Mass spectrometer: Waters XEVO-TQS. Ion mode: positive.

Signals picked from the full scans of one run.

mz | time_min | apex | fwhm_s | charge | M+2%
449.497 | 1.32 | 7.3e6 | 12 | - | -
450.330 | 1.32 | 7.1e6 | 9 | - | -
449.561 | 1.34 | 9.2e6 | 9 | - | -
429.201 | 1.37 | 8.7e6 | 19 | - | -
348.012 | 1.70 | 2.4e7 | 7 | - | -
348.076 | 1.70 | 2.2e7 | 8 | - | -
347.820 | 1.70 | 2.1e7 | 6 | - | -
347.884 | 1.70 | 2.0e7 | 6 | - | -
348.204 | 1.70 | 2.0e7 | 8 | - | -
347.692 | 1.70 | 1.9e7 | 6 | - | -
348.332 | 1.70 | 1.9e7 | 6 | - | -
347.756 | 1.70 | 1.8e7 | 8 | - | -
348.268 | 1.70 | 1.8e7 | 9 | - | -
347.564 | 1.70 | 1.8e7 | 6 | - | -
347.628 | 1.70 | 1.7e7 | 8 | - | -
348.396 | 1.70 | 1.5e7 | 6 | - | -
348.460 | 1.70 | 1.4e7 | 6 | - | -
347.500 | 1.70 | 9.5e6 | 8 | - | -
348.525 | 1.70 | 7.7e6 | 6 | - | -
348.589 | 1.70 | 6.1e6 | 5 | - | -
348.140 | 1.72 | 2.1e7 | 8 | - | -
347.948 | 1.72 | 1.9e7 | 7 | - | -
157.445 | 3.91 | 8.2e6 | 4 | - | -
142.651 | 4.70 | 6.8e6 | 49 | - | -
217.000 | 4.76 | 6.6e6 | 20 | - | -
142.908 | 4.80 | 7.2e6 | 68 | - | -
143.164 | 4.83 | 8.2e6 | 42 | - | -
143.356 | 4.85 | 6.2e6 | 73 | - | -
143.228 | 4.86 | 6.9e6 | 41 | - | -
142.972 | 4.88 | 7.1e6 | 51 | - | -
143.036 | 4.88 | 6.6e6 | 74 | - | -
143.292 | 4.90 | 6.7e6 | 58 | - | -
142.780 | 4.98 | 6.8e6 | 68 | - | -
143.100 | 5.00 | 7.0e6 | 60 | - | -
142.844 | 5.01 | 6.5e6 | 59 | - | -
238.964 | 5.15 | 1.0e7 | 22 | - | -
239.413 | 5.16 | 1.2e7 | 16 | - | -
261.313 | 5.16 | 7.4e6 | 18 | - | -
238.772 | 5.18 | 8.2e6 | 22 | - | -
238.644 | 5.18 | 6.7e6 | 19 | - | -
239.157 | 5.20 | 1.2e7 | 16 | - | -
239.349 | 5.20 | 9.7e6 | 19 | - | -
238.708 | 5.20 | 9.1e6 | 22 | - | -
239.028 | 5.21 | 1.2e7 | 14 | - | -
239.093 | 5.21 | 1.2e7 | 16 | - | -
239.285 | 5.21 | 1.0e7 | 16 | - | -
238.900 | 5.21 | 9.4e6 | 18 | - | -
261.185 | 5.21 | 8.2e6 | 18 | - | -
261.120 | 5.21 | 7.8e6 | 20 | - | -
260.928 | 5.21 | 7.0e6 | 19 | - | -
239.221 | 5.23 | 1.1e7 | 16 | - | -
238.836 | 5.23 | 1.1e7 | 17 | - | -
261.249 | 5.23 | 7.8e6 | 17 | - | -
260.992 | 5.23 | 7.6e6 | 17 | - | -
239.477 | 5.23 | 6.7e6 | 20 | - | -
184.469 | 5.25 | 8.1e6 | 42 | - | -
261.056 | 5.25 | 8.1e6 | 15 | - | -
260.864 | 5.25 | 7.1e6 | 17 | - | -
260.800 | 5.25 | 6.5e6 | 18 | - | -
184.021 | 5.28 | 1.4e7 | 34 | - | -
110.695 | 5.28 | 1.0e7 | 61 | - | -
111.143 | 5.30 | 1.6e7 | 57 | - | -
184.149 | 5.31 | 1.4e7 | 36 | - | -
183.893 | 5.31 | 1.3e7 | 40 | - | -
184.277 | 5.31 | 1.2e7 | 39 | - | -
183.701 | 5.31 | 1.2e7 | 31 | - | -
184.405 | 5.31 | 1.1e7 | 39 | - | -
183.765 | 5.31 | 1.1e7 | 44 | - | -
183.637 | 5.31 | 8.2e6 | 45 | - | -
184.085 | 5.33 | 1.3e7 | 42 | - | -
184.213 | 5.33 | 1.3e7 | 43 | - | -
110.887 | 5.35 | 1.7e7 | 47 | - | -
111.207 | 5.35 | 1.7e7 | 45 | - | -
183.829 | 5.35 | 1.2e7 | 44 | - | -
111.463 | 5.35 | 6.9e6 | 15 | - | -
110.951 | 5.36 | 1.7e7 | 59 | - | -
110.823 | 5.36 | 1.3e7 | 63 | - | -
184.341 | 5.36 | 1.2e7 | 40 | - | -
110.567 | 5.38 | 1.1e7 | 38 | - | -
111.271 | 5.41 | 1.4e7 | 57 | - | -
110.759 | 5.41 | 1.4e7 | 42 | - | -
111.015 | 5.43 | 1.4e7 | 59 | - | -
111.399 | 5.43 | 1.0e7 | 40 | - | -
111.079 | 5.45 | 1.5e7 | 54 | - | -
111.335 | 5.45 | 1.3e7 | 42 | - | -
183.957 | 5.46 | 1.5e7 | 39 | - | -
110.631 | 5.46 | 9.7e6 | 58 | - | -
299.925 | 5.56 | 8.2e6 | 13 | - | -
283.148 | 5.58 | 1.6e7 | 10 | - | -
282.892 | 5.58 | 1.5e7 | 10 | - | -
282.828 | 5.58 | 1.5e7 | 10 | - | -
282.956 | 5.58 | 1.4e7 | 10 | - | -
300.309 | 5.58 | 1.3e7 | 10 | - | -
283.468 | 5.58 | 1.2e7 | 11 | - | -
299.861 | 5.58 | 1.1e7 | 9 | - | -
300.245 | 5.58 | 1.1e7 | 9 | - | -
305.111 | 5.58 | 1.0e7 | 8 | - | -
305.239 | 5.58 | 1.0e7 | 8 | - | -
300.437 | 5.58 | 9.9e6 | 11 | - | -
300.181 | 5.58 | 9.7e6 | 11 | - | -
299.797 | 5.58 | 9.4e6 | 9 | - | -
304.983 | 5.58 | 8.8e6 | 11 | - | -
300.501 | 5.58 | 8.8e6 | 9 | - | -
282.636 | 5.58 | 8.6e6 | 9 | - | -
305.367 | 5.58 | 8.5e6 | 9 | - | -
304.791 | 5.58 | 8.4e6 | 10 | - | -
305.431 | 5.58 | 6.4e6 | 11 | - | -
283.212 | 5.60 | 1.9e7 | 10 | - | -
283.276 | 5.60 | 1.7e7 | 11 | - | -
283.084 | 5.60 | 1.7e7 | 10 | - | -
283.340 | 5.60 | 1.6e7 | 11 | - | -
283.020 | 5.60 | 1.6e7 | 10 | - | -
282.764 | 5.60 | 1.5e7 | 10 | - | -
283.404 | 5.60 | 1.4e7 | 10 | - | -
283.532 | 5.60 | 1.1e7 | 10 | - | -
300.117 | 5.60 | 1.1e7 | 12 | - | -
282.700 | 5.60 | 1.1e7 | 13 | - | -
305.303 | 5.60 | 9.9e6 | 7 | - | -
299.989 | 5.60 | 9.7e6 | 9 | - | -
305.047 | 5.60 | 9.3e6 | 9 | - | -
300.053 | 5.60 | 9.2e6 | 9 | - | -
305.175 | 5.60 | 8.5e6 | 12 | - | -
304.919 | 5.60 | 8.2e6 | 11 | - | -
304.855 | 5.60 | 8.2e6 | 12 | - | -
283.596 | 5.60 | 7.2e6 | 10 | - | -
299.733 | 5.60 | 7.1e6 | 9 | - | -
300.565 | 5.60 | 7.0e6 | 9 | - | -
304.727 | 5.60 | 6.5e6 | 13 | - | -
305.496 | 5.60 | 6.4e6 | 10 | - | -
304.663 | 5.60 | 6.1e6 | 8 | - | -
300.373 | 5.61 | 8.5e6 | 11 | - | -
188.440 | 5.68 | 6.3e6 | 33 | - | -
188.183 | 5.70 | 9.6e6 | 27 | - | -
188.119 | 5.70 | 8.4e6 | 26 | - | -
187.927 | 5.73 | 1.0e7 | 23 | - | -
188.247 | 5.73 | 8.1e6 | 28 | - | -
188.311 | 5.75 | 7.3e6 | 28 | - | -
187.863 | 5.78 | 8.7e6 | 27 | - | -
188.055 | 5.78 | 7.7e6 | 28 | - | -
187.991 | 5.80 | 9.6e6 | 21 | - | -
188.375 | 5.83 | 8.0e6 | 29 | - | -
187.671 | 5.83 | 6.8e6 | 32 | - | -
187.799 | 5.86 | 6.7e6 | 29 | - | -
344.042 | 5.92 | 2.8e7 | 6 | - | -
344.363 | 5.92 | 2.6e7 | 6 | - | -
344.170 | 5.92 | 2.6e7 | 7 | - | -
344.427 | 5.92 | 2.5e7 | 7 | - | -
344.555 | 5.92 | 2.2e7 | 5 | - | -
343.786 | 5.92 | 2.1e7 | 6 | - | -
344.491 | 5.92 | 2.1e7 | 8 | - | -
327.074 | 5.92 | 1.4e7 | 7 | - | -
344.619 | 5.92 | 1.3e7 | 8 | - | -
327.266 | 5.92 | 1.2e7 | 7 | - | -
326.946 | 5.92 | 1.2e7 | 9 | - | -
327.458 | 5.92 | 1.1e7 | 7 | - | -
326.818 | 5.92 | 9.6e6 | 9 | - | -
343.658 | 5.92 | 8.2e6 | 6 | - | -
344.683 | 5.92 | 7.8e6 | 7 | - | -
349.037 | 5.92 | 7.1e6 | 5 | - | -
349.101 | 5.92 | 7.0e6 | 7 | - | -
348.845 | 5.92 | 6.7e6 | 6 | - | -
327.586 | 5.92 | 6.2e6 | 7 | - | -
343.978 | 5.93 | 2.8e7 | 6 | - | -
344.234 | 5.93 | 2.7e7 | 7 | - | -
344.106 | 5.93 | 2.6e7 | 6 | - | -
344.298 | 5.93 | 2.6e7 | 6 | - | -
343.914 | 5.93 | 2.3e7 | 6 | - | -
343.850 | 5.93 | 2.3e7 | 6 | - | -
343.722 | 5.93 | 1.8e7 | 5 | - | -
327.202 | 5.93 | 1.5e7 | 7 | - | -
327.330 | 5.93 | 1.4e7 | 7 | - | -
327.394 | 5.93 | 1.3e7 | 6 | - | -
327.138 | 5.93 | 1.3e7 | 6 | - | -
327.010 | 5.93 | 1.3e7 | 7 | - | -
326.882 | 5.93 | 1.0e7 | 9 | - | -
327.522 | 5.93 | 9.8e6 | 8 | - | -
326.754 | 5.93 | 9.4e6 | 8 | - | -
326.690 | 5.93 | 9.3e6 | 6 | - | -
344.747 | 5.93 | 7.7e6 | 6 | - | -
349.165 | 5.93 | 7.6e6 | 7 | - | -
349.229 | 5.93 | 7.5e6 | 6 | - | -
349.293 | 5.93 | 6.6e6 | 8 | - | -
348.909 | 5.93 | 6.5e6 | 7 | - | -
345.003 | 5.93 | 6.4e6 | 5 | - | -
348.717 | 5.93 | 6.1e6 | 5 | - | -
178.386 | 6.10 | 6.7e6 | 29 | - | -
177.681 | 6.12 | 7.5e6 | 21 | - | -
178.001 | 6.13 | 1.1e7 | 17 | - | -
177.873 | 6.13 | 8.6e6 | 28 | - | -
124.912 | 6.13 | 6.1e6 | 60 | - | -
178.129 | 6.15 | 1.1e7 | 21 | - | -
178.257 | 6.15 | 9.7e6 | 23 | - | -
177.937 | 6.15 | 9.2e6 | 28 | - | -
177.809 | 6.15 | 8.9e6 | 23 | - | -
125.104 | 6.17 | 8.3e6 | 20 | - | -
125.296 | 6.17 | 6.2e6 | 23 | - | -
177.617 | 6.18 | 6.3e6 | 24 | - | -
178.065 | 6.20 | 1.1e7 | 24 | - | -
178.450 | 6.20 | 6.7e6 | 28 | - | -
388.095 | 6.22 | 3.8e7 | 6 | - | -
